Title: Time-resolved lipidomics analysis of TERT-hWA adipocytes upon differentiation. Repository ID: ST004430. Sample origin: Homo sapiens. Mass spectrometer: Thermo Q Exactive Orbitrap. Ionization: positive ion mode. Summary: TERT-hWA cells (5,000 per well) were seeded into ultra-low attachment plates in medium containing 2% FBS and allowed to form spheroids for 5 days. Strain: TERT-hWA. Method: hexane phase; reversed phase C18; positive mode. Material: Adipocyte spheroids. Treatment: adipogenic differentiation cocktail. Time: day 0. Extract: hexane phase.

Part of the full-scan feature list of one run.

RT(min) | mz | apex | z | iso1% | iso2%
7.25 | 687.4155 | 1.5e5 | 1 | 56 | -
7.25 | 420.4054 | 1.1e5 | - | - | -
7.25 | 448.4003 | 6.6e4 | - | - | -
7.25 | 299.1469 | 3.8e4 | - | - | -
7.25 | 631.8086 | 3.6e4 | - | - | -
7.30 | 432.3264 | 1.9e5 | - | - | -
7.30 | 1159.6860 | 1.5e5 | 1 | 64 | -
7.30 | 1138.7570 | 9.3e4 | - | - | -
7.30 | 564.3669 | 7.4e4 | - | - | -
7.30 | 901.6528 | 6.2e4 | - | - | -
7.30 | 288.9555 | 3.4e4 | - | - | -
7.34 | 488.3040 | 6.1e4 | - | - | -
7.34 | 310.2230 | 4.2e4 | - | - | -
7.34 | 340.9305 | 3.5e4 | - | - | -
7.34 | 286.2742 | 3.3e4 | - | - | -
7.38 | 492.3679 | 1.0e5 | - | - | -
7.38 | 447.3734 | 8.6e4 | - | - | -
7.38 | 492.4353 | 6.4e4 | - | - | -
7.38 | 505.4009 | 4.7e4 | - | - | -
7.38 | 911.7158 | 4.1e4 | - | - | -
7.38 | 300.1807 | 3.3e4 | - | - | -
7.43 | 535.4550 | 1.1e5 | - | - | -
7.43 | 630.8052 | 6.9e4 | - | - | -
7.43 | 580.4580 | 4.3e4 | - | - | -
7.43 | 887.6380 | 4.2e4 | - | - | -
7.47 | 366.3732 | 2.0e5 | - | - | -
7.47 | 931.6437 | 1.2e5 | 1 | 62 | -
7.47 | 521.4403 | 1.2e5 | - | - | -
7.47 | 492.3758 | 7.4e4 | - | - | -
7.47 | 534.4161 | 6.4e4 | - | - | -
7.47 | 549.3368 | 6.2e4 | - | - | -
7.47 | 702.5373 | 4.2e4 | - | - | -
7.47 | 747.4816 | 4.1e4 | - | - | -
7.47 | 299.2584 | 3.2e4 | - | - | -
7.52 | 469.2948 | 8.6e4 | - | - | -
7.52 | 469.3021 | 8.4e4 | - | - | -
7.52 | 376.3789 | 8.0e4 | - | - | -
7.52 | 289.1798 | 7.6e4 | - | - | -
7.52 | 537.3179 | 5.9e4 | - | - | -
7.52 | 349.2376 | 5.0e4 | - | - | -
7.52 | 404.2649 | 3.7e4 | - | - | -
7.52 | 302.2328 | 3.4e4 | - | - | -
7.52 | 307.8568 | 3.2e4 | - | - | -
7.56 | 420.2901 | 1.9e5 | - | - | -
7.56 | 459.2538 | 1.8e5 | - | - | -
7.56 | 609.3346 | 1.4e5 | - | - | -
7.60 | 290.1601 | 3.3e4 | - | - | -
7.60 | 323.1900 | 2.9e4 | - | - | -
7.65 | 444.4055 | 1.6e5 | - | - | -
7.65 | 508.8573 | 3.5e4 | - | - | -
7.65 | 317.8859 | 3.2e4 | - | - | -
7.69 | 472.4378 | 1.7e5 | - | - | -
7.69 | 427.3801 | 9.7e4 | - | - | -
7.69 | 724.5073 | 8.9e4 | - | - | -
7.69 | 393.2883 | 6.3e4 | - | - | -
7.69 | 268.1547 | 4.3e4 | - | - | -
7.69 | 406.2440 | 3.6e4 | - | - | -
7.74 | 368.8830 | 1.9e5 | - | - | -
7.74 | 340.3577 | 1.3e5 | - | - | -
7.74 | 572.8476 | 9.7e4 | - | - | -
7.74 | 493.3700 | 7.9e4 | - | - | -
7.74 | 742.7622 | 4.3e4 | - | - | -
7.74 | 258.2067 | 4.1e4 | - | - | -
7.74 | 310.9131 | 4.1e4 | - | - | -
7.74 | 368.8719 | 3.6e4 | - | - | -
7.74 | 259.1523 | 2.9e4 | - | - | -
7.78 | 307.1905 | 1.9e5 | - | - | -
7.78 | 649.4023 | 1.8e5 | - | - | -
7.78 | 495.4143 | 1.2e5 | - | - | -
7.78 | 893.6859 | 6.7e4 | - | - | -
7.78 | 563.8219 | 4.5e4 | - | - | -
7.78 | 541.4513 | 4.0e4 | - | - | -
7.78 | 278.2693 | 3.8e4 | - | - | -
7.78 | 496.8269 | 3.7e4 | - | - | -
7.78 | 844.7936 | 3.5e4 | - | - | -
7.78 | 320.2436 | 3.4e4 | - | - | -
7.78 | 317.1361 | 2.8e4 | - | - | -
7.83 | 544.4370 | 1.4e5 | - | - | -
7.83 | 302.2329 | 3.8e4 | - | - | -
7.83 | 834.7661 | 3.5e4 | - | - | -
7.83 | 316.1757 | 3.3e4 | - | - | -
7.83 | 319.2846 | 3.0e4 | - | - | -
7.83 | 280.2122 | 3.0e4 | - | - | -
7.87 | 504.8595 | 1.2e5 | - | - | -
7.87 | 463.3194 | 1.1e5 | 1 | 33 | -
7.87 | 442.3900 | 4.5e4 | - | - | -
7.87 | 436.4130 | 4.0e4 | - | - | -
7.87 | 400.2338 | 3.3e4 | - | - | -
7.92 | 562.4838 | 7.0e4 | - | - | -
7.92 | 375.0669 | 4.0e4 | - | - | -
7.92 | 308.2073 | 3.3e4 | - | - | -
7.92 | 381.3418 | 2.9e4 | - | - | -
7.96 | 640.8343 | 7.5e4 | - | - | -
7.96 | 448.4365 | 5.7e4 | - | - | -
7.96 | 483.3821 | 3.8e4 | - | - | -
7.96 | 348.3475 | 3.7e4 | - | - | -
7.96 | 359.8592 | 3.4e4 | - | - | -
7.96 | 385.8733 | 3.1e4 | - | - | -
7.96 | 326.2690 | 3.0e4 | - | - | -
8.01 | 496.3798 | 1.2e5 | - | - | -
8.01 | 352.3578 | 8.9e4 | - | - | -
8.01 | 468.3482 | 7.2e4 | - | - | -
8.01 | 506.3668 | 5.1e4 | - | - | -
8.01 | 546.3437 | 3.7e4 | - | - | -
8.01 | 628.1951 | 3.2e4 | - | - | -
8.05 | 448.2745 | 1.0e5 | - | - | -
8.09 | 558.3589 | 2.0e5 | - | - | -
8.09 | 461.3063 | 1.9e5 | 1 | 36 | -
8.09 | 535.2828 | 1.5e5 | - | - | -
8.09 | 434.3062 | 1.4e5 | - | - | -
8.09 | 418.8103 | 3.5e4 | - | - | -
8.09 | 489.8766 | 3.2e4 | - | - | -
8.14 | 604.4371 | 9.4e4 | - | - | -
8.14 | 576.4056 | 8.8e4 | - | - | -
8.14 | 428.8390 | 4.7e4 | - | - | -
8.14 | 409.2723 | 4.2e4 | - | - | -
8.14 | 336.2021 | 3.6e4 | - | - | -
8.14 | 265.1802 | 2.6e4 | - | - | -
8.18 | 544.4580 | 1.6e5 | 1 | 41 | -
8.18 | 537.3563 | 8.4e4 | - | - | -
8.18 | 327.1785 | 3.7e4 | - | - | -
8.18 | 332.8402 | 3.6e4 | - | - | -
8.23 | 722.4917 | 1.7e5 | - | - | -
8.23 | 572.3827 | 5.1e4 | - | - | -
8.23 | 276.1810 | 3.2e4 | - | - | -
8.23 | 350.8224 | 3.1e4 | - | - | -
8.23 | 367.1732 | 2.6e4 | - | - | -
8.27 | 393.3395 | 8.4e4 | - | - | -
8.27 | 366.3735 | 6.7e4 | - | - | -
8.27 | 283.2258 | 3.4e4 | - | - | -
8.27 | 482.2884 | 3.0e4 | - | - | -
8.32 | 754.5053 | 1.1e5 | - | - | -
8.32 | 445.3357 | 5.3e4 | - | - | -
8.32 | 309.1678 | 2.7e4 | - | - | -
8.37 | 654.2478 | 1.4e5 | - | - | -
8.37 | 655.2486 | 9.4e4 | - | - | -
8.37 | 656.2466 | 6.6e4 | - | - | -
8.37 | 462.1474 | 5.0e4 | - | - | -
8.37 | 371.1016 | 4.1e4 | - | - | -
8.37 | 309.1312 | 2.7e4 | - | - | -
8.41 | 497.3612 | 2.0e5 | 1 | 35 | -
8.41 | 475.3791 | 1.7e5 | 1 | 31 | -
8.41 | 513.3356 | 4.3e4 | - | - | -
8.41 | 288.9556 | 3.4e4 | - | - | -
8.41 | 480.1586 | 2.8e4 | - | - | -
8.45 | 585.3586 | 9.9e4 | - | - | -
8.45 | 560.4238 | 3.4e4 | - | - | -
8.45 | 309.2838 | 2.9e4 | - | - | -
8.45 | 810.7505 | 2.5e4 | - | - | -
8.50 | 558.3590 | 1.4e5 | - | - | -
8.50 | 535.2830 | 1.4e5 | - | - | -
8.50 | 360.2381 | 3.6e4 | - | - | -
8.50 | 954.7566 | 2.7e4 | - | - | -
8.54 | 569.3628 | 1.9e5 | 1 | 38 | -
8.54 | 569.3854 | 1.0e5 | - | - | -
8.54 | 679.4496 | 6.2e4 | - | - | -
8.54 | 332.3316 | 5.7e4 | - | - | -
8.54 | 696.4759 | 4.6e4 | - | - | -
8.54 | 536.1663 | 4.5e4 | - | - | -
8.54 | 399.2508 | 3.6e4 | - | - | -
8.54 | 420.2602 | 3.2e4 | - | - | -
8.54 | 356.9101 | 3.1e4 | - | - | -
8.54 | 381.3414 | 3.0e4 | - | - | -
8.54 | 319.2846 | 2.8e4 | - | - | -
8.59 | 724.5074 | 1.1e5 | 1 | 52 | -
8.59 | 564.4301 | 6.7e4 | - | - | -
8.59 | 281.1363 | 2.9e4 | - | - | -
8.59 | 280.2485 | 2.9e4 | - | - | -
8.63 | 337.2351 | 3.5e4 | - | - | -
8.63 | 299.2585 | 3.0e4 | - | - | -
8.68 | 461.3062 | 1.2e5 | - | - | -
8.68 | 548.5257 | 5.6e4 | - | - | -
8.68 | 327.3818 | 3.4e4 | - | - | -
8.68 | 271.1902 | 2.5e4 | - | - | -
8.72 | 350.8225 | 3.0e4 | - | - | -
8.77 | 506.4005 | 1.8e5 | - | - | -
8.77 | 404.4104 | 6.2e4 | - | - | -
8.81 | 974.8153 | 3.1e4 | - | - | -
8.81 | 265.1802 | 2.7e4 | - | - | -
8.86 | 320.2436 | 3.1e4 | - | - | -
8.90 | 609.3954 | 1.5e5 | - | - | -
8.90 | 383.3314 | 7.0e4 | - | - | -
8.90 | 511.3771 | 5.2e4 | - | - | -
8.90 | 481.4737 | 4.9e4 | - | - | -
8.90 | 489.3948 | 4.0e4 | - | - | -
8.90 | 390.2492 | 3.5e4 | - | - | -
8.95 | 534.4530 | 4.3e4 | - | - | -
8.95 | 348.2384 | 3.1e4 | - | - | -
8.95 | 503.4559 | 2.8e4 | - | - | -
9.00 | 422.3426 | 1.9e5 | - | - | -
9.00 | 662.4791 | 1.3e5 | - | - | -
9.00 | 631.4739 | 6.8e4 | - | - | -
9.00 | 480.1587 | 3.0e4 | - | - | -
9.00 | 902.7534 | 2.7e4 | - | - | -
9.00 | 262.8883 | 2.5e4 | - | - | -
9.04 | 310.2011 | 2.8e4 | - | - | -
9.08 | 499.2893 | 4.6e4 | - | - | -
9.08 | 352.1031 | 4.1e4 | - | - | -
9.08 | 257.0999 | 3.3e4 | - | - | -
9.08 | 283.2256 | 3.2e4 | - | - | -
9.08 | 494.3349 | 3.1e4 | - | - | -
9.08 | 295.1156 | 3.1e4 | - | - | -
9.08 | 625.8504 | 3.0e4 | - | - | -
9.08 | 367.1734 | 2.8e4 | - | - | -
9.13 | 782.5369 | 1.6e5 | 1 | 57 | -
9.13 | 778.5051 | 1.0e5 | - | - | -
9.13 | 733.4476 | 1.0e5 | 1 | 55 | -
9.13 | 755.4296 | 5.5e4 | - | - | -
9.13 | 283.1156 | 3.1e4 | - | - | -
9.13 | 317.1362 | 3.1e4 | - | - | -
9.13 | 309.1312 | 3.0e4 | - | - | -
9.13 | 265.1429 | 2.5e4 | - | - | -
9.17 | 700.4949 | 1.1e5 | - | - | -
9.17 | 702.5373 | 3.5e4 | - | - | -
9.17 | 554.1965 | 2.7e4 | - | - | -
9.22 | 888.7673 | 3.3e4 | - | - | -
9.22 | 359.8591 | 3.3e4 | - | - | -
9.26 | 604.4009 | 1.4e5 | - | - | -
9.26 | 607.3920 | 1.3e5 | - | - | -
9.26 | 624.4186 | 1.3e5 | - | - | -
9.26 | 632.4324 | 1.2e5 | - | - | -
9.26 | 629.3734 | 1.0e5 | - | - | -
9.26 | 271.0331 | 7.0e4 | - | - | -
9.26 | 378.2127 | 4.6e4 | - | - | -
9.26 | 693.8373 | 3.2e4 | - | - | -
9.31 | 504.4995 | 6.7e4 | - | - | -
9.31 | 708.8207 | 5.8e4 | - | - | -
9.31 | 381.1891 | 3.2e4 | - | - | -
9.35 | 631.4971 | 1.9e5 | - | - | -
9.35 | 406.2444 | 3.3e4 | - | - | -
9.35 | 334.8372 | 3.3e4 | - | - | -
9.40 | 713.4571 | 1.6e5 | 1 | 62 | -
9.40 | 286.2744 | 3.3e4 | - | - | -
9.40 | 299.2584 | 2.9e4 | - | - | -
9.40 | 271.1896 | 2.8e4 | - | - | -
9.44 | 672.4996 | 1.9e5 | 1 | 46 | -
9.44 | 602.4215 | 1.2e5 | - | - | -
9.44 | 644.4681 | 1.2e5 | - | - | -
9.44 | 791.5255 | 7.9e4 | - | - | -
9.44 | 578.3739 | 6.5e4 | - | - | -
9.44 | 666.6040 | 4.4e4 | - | - | -
9.44 | 974.8146 | 4.0e4 | - | - | -
9.44 | 283.1904 | 3.4e4 | - | - | -
9.44 | 259.1524 | 3.4e4 | - | - | -
9.44 | 294.2642 | 3.3e4 | - | - | -
9.48 | 610.4086 | 1.9e5 | - | - | -
9.48 | 710.4918 | 1.7e5 | - | - | -
9.48 | 658.4836 | 1.3e5 | - | - | -
9.48 | 959.6592 | 8.5e4 | - | - | -
9.48 | 572.4886 | 8.4e4 | - | - | -
9.48 | 565.3875 | 4.7e4 | - | - | -
9.48 | 525.3928 | 4.1e4 | - | - | -
9.48 | 503.4102 | 3.6e4 | - | - | -
9.48 | 414.3128 | 3.6e4 | - | - | -
9.48 | 536.8789 | 3.0e4 | - | - | -
9.48 | 322.2955 | 2.8e4 | - | - | -
9.53 | 548.4681 | 3.8e4 | - | - | -
9.53 | 364.3063 | 3.5e4 | - | - | -
9.53 | 259.2055 | 3.4e4 | - | - | -
9.53 | 625.8499 | 3.3e4 | - | - | -
9.53 | 399.2504 | 3.3e4 | - | - | -
9.57 | 507.3480 | 1.1e5 | - | - | -
9.57 | 728.2667 | 7.3e4 | - | - | -
9.57 | 776.8071 | 4.2e4 | - | - | -
9.57 | 421.8891 | 3.6e4 | - | - | -
9.57 | 327.3818 | 3.5e4 | - | - | -
9.57 | 302.2329 | 3.2e4 | - | - | -
9.57 | 330.1703 | 2.8e4 | - | - | -
9.57 | 432.9189 | 2.8e4 | - | - | -
9.62 | 581.3973 | 1.2e5 | - | - | -
9.62 | 316.1755 | 3.3e4 | - | - | -
9.66 | 640.5883 | 5.3e4 | - | - | -
9.66 | 326.2541 | 2.9e4 | - | - | -
9.71 | 265.1802 | 3.1e4 | - | - | -
9.71 | 803.5444 | 2.7e4 | - | - | -
9.75 | 399.1784 | 4.5e4 | - | - | -
9.75 | 482.2881 | 3.2e4 | - | - | -
9.75 | 368.8719 | 3.0e4 | - | - | -
9.80 | 954.7569 | 3.6e4 | - | - | -
9.80 | 420.2601 | 3.5e4 | - | - | -
9.80 | 427.2461 | 3.0e4 | - | - | -
9.80 | 265.1426 | 2.9e4 | - | - | -
9.80 | 808.7534 | 2.7e4 | - | - | -
9.84 | 532.4711 | 1.1e5 | - | - | -
9.84 | 510.4890 | 8.2e4 | - | - | -
9.84 | 383.3314 | 5.9e4 | - | - | -
9.84 | 286.2016 | 4.2e4 | - | - | -
9.84 | 312.2304 | 3.3e4 | - | - | -
9.89 | 351.0997 | 2.0e5 | - | - | -
9.89 | 540.4117 | 7.9e4 | - | - | -
9.89 | 391.1077 | 4.9e4 | - | - | -
9.89 | 348.2385 | 3.1e4 | - | - | -
9.93 | 558.4869 | 1.8e5 | - | - | -
9.93 | 536.5047 | 1.2e5 | - | - | -
9.93 | 541.4511 | 3.8e4 | - | - | -
9.93 | 341.1942 | 2.5e4 | - | - | -
9.98 | 299.1105 | 1.8e5 | - | - | -
9.98 | 525.3009 | 1.5e5 | - | - | -
9.98 | 281.1736 | 6.6e4 | - | - | -
9.98 | 253.1424 | 4.0e4 | - | - | -
9.98 | 309.2836 | 3.9e4 | - | - | -
9.98 | 439.8724 | 3.3e4 | - | - | -
9.98 | 404.3012 | 2.9e4 | - | - | -
9.98 | 311.1844 | 2.8e4 | - | - | -
9.98 | 297.1313 | 2.7e4 | - | - | -
10.02 | 563.8220 | 3.6e4 | - | - | -
10.02 | 319.2847 | 3.4e4 | - | - | -
10.02 | 309.1677 | 3.2e4 | - | - | -
10.02 | 343.1735 | 2.8e4 | - | - | -
10.02 | 672.5259 | 2.6e4 | - | - | -
10.07 | 539.4081 | 1.8e5 | - | - | -
10.07 | 460.4730 | 6.0e4 | - | - | -
10.07 | 557.4458 | 3.5e4 | - | - | -
10.07 | 400.2335 | 3.3e4 | - | - | -
10.07 | 699.7971 | 3.2e4 | - | - | -
10.07 | 591.4019 | 3.2e4 | - | - | -
10.07 | 283.1157 | 3.1e4 | - | - | -
10.11 | 517.4262 | 1.5e5 | 1 | 37 | -
10.11 | 562.4839 | 1.3e5 | - | - | -
10.11 | 580.4944 | 9.7e4 | - | - | -
10.11 | 360.3629 | 5.6e4 | - | - | -
10.11 | 555.3823 | 4.9e4 | - | - | -
10.11 | 830.8089 | 3.5e4 | - | - | -
10.11 | 320.2436 | 3.4e4 | - | - | -
10.11 | 381.3414 | 2.8e4 | - | - | -
10.15 | 692.4813 | 1.2e5 | - | - | -
10.15 | 647.4234 | 8.7e4 | - | - | -
10.15 | 664.4496 | 5.7e4 | - | - | -
10.15 | 283.1756 | 3.4e4 | - | - | -
10.15 | 257.0998 | 3.1e4 | - | - | -
10.15 | 902.7532 | 2.9e4 | - | - | -
10.15 | 432.9191 | 2.8e4 | - | - | -
10.15 | 346.0322 | 2.8e4 | - | - | -
10.20 | 615.4292 | 8.7e4 | - | - | -
10.20 | 536.2900 | 5.7e4 | - | - | -
10.20 | 370.1291 | 5.7e4 | - | - | -
10.20 | 299.2584 | 3.5e4 | - | - | -
10.20 | 271.1533 | 3.1e4 | - | - | -
10.20 | 330.1703 | 2.9e4 | - | - | -
10.24 | 317.1153 | 1.1e5 | - | - | -
10.24 | 331.2233 | 4.6e4 | - | - | -
10.24 | 286.2744 | 3.4e4 | - | - | -
10.24 | 276.1809 | 3.2e4 | - | - | -
10.24 | 431.2390 | 3.1e4 | - | - | -
10.24 | 316.1755 | 2.7e4 | - | - | -
10.29 | 569.3999 | 6.5e4 | - | - | -
10.29 | 886.7694 | 5.2e4 | - | - | -
10.29 | 349.0605 | 4.9e4 | - | - | -
10.29 | 337.2352 | 4.2e4 | - | - | -
10.29 | 702.5369 | 3.5e4 | - | - | -
10.29 | 316.2486 | 3.3e4 | - | - | -
10.29 | 326.2542 | 3.2e4 | - | - | -
10.29 | 563.3706 | 3.2e4 | - | - | -
10.33 | 554.5629 | 1.9e5 | 1 | 44 | -
10.33 | 836.5834 | 1.7e5 | 1 | 67 | -
10.33 | 261.1102 | 6.5e4 | - | - | -
10.33 | 350.9875 | 5.7e4 | - | - | -
10.33 | 278.2694 | 3.5e4 | - | - | -
10.33 | 845.8000 | 3.5e4 | - | - | -
10.38 | 269.0746 | 5.4e4 | - | - | -
10.38 | 295.1520 | 4.5e4 | - | - | -
10.38 | 479.3943 | 4.1e4 | - | - | -
10.38 | 336.2021 | 4.0e4 | - | - | -
10.38 | 265.1802 | 3.0e4 | - | - | -
10.38 | 319.2847 | 3.0e4 | - | - | -
10.42 | 672.4996 | 1.4e5 | - | - | -
10.42 | 341.1576 | 7.0e4 | - | - | -
10.42 | 267.1207 | 6.7e4 | - | - | -
10.42 | 283.1524 | 6.1e4 | - | - | -
10.42 | 299.1470 | 5.4e4 | - | - | -
10.42 | 323.1469 | 4.4e4 | - | - | -
10.42 | 389.3463 | 4.3e4 | - | - | -
10.42 | 462.1472 | 4.1e4 | - | - | -
10.42 | 369.1891 | 4.0e4 | - | - | -
10.42 | 390.2492 | 4.0e4 | - | - | -
10.42 | 325.1996 | 3.3e4 | - | - | -
10.42 | 406.2441 | 3.1e4 | - | - | -
10.46 | 577.5028 | 8.9e4 | - | - | -
10.46 | 381.1889 | 4.6e4 | - | - | -
10.46 | 283.1155 | 4.5e4 | - | - | -
10.46 | 546.3438 | 4.4e4 | - | - | -
10.46 | 339.1419 | 4.1e4 | - | - | -
10.46 | 303.2897 | 4.0e4 | - | - | -
10.46 | 338.3421 | 4.0e4 | - | - | -
10.46 | 397.1840 | 3.5e4 | - | - | -
10.46 | 265.1422 | 3.5e4 | - | - | -
10.46 | 281.1653 | 3.4e4 | - | - | -
10.46 | 582.8630 | 3.3e4 | - | - | -
10.51 | 736.6094 | 1.8e5 | 1 | 48 | -
10.51 | 635.4445 | 1.6e5 | 1 | 48 | -
10.51 | 392.3067 | 1.6e5 | - | - | -
10.51 | 714.5832 | 1.5e5 | 1 | 54 | -
10.51 | 686.5521 | 1.4e5 | - | - | -
10.51 | 700.5674 | 1.2e5 | 1 | 61 | -
10.51 | 589.3892 | 7.9e4 | - | - | -
10.51 | 295.1156 | 5.4e4 | - | - | -
10.51 | 411.1725 | 4.8e4 | - | - | -
10.51 | 548.5054 | 4.7e4 | - | - | -
10.51 | 385.1842 | 4.6e4 | - | - | -
10.51 | 325.1627 | 4.4e4 | - | - | -
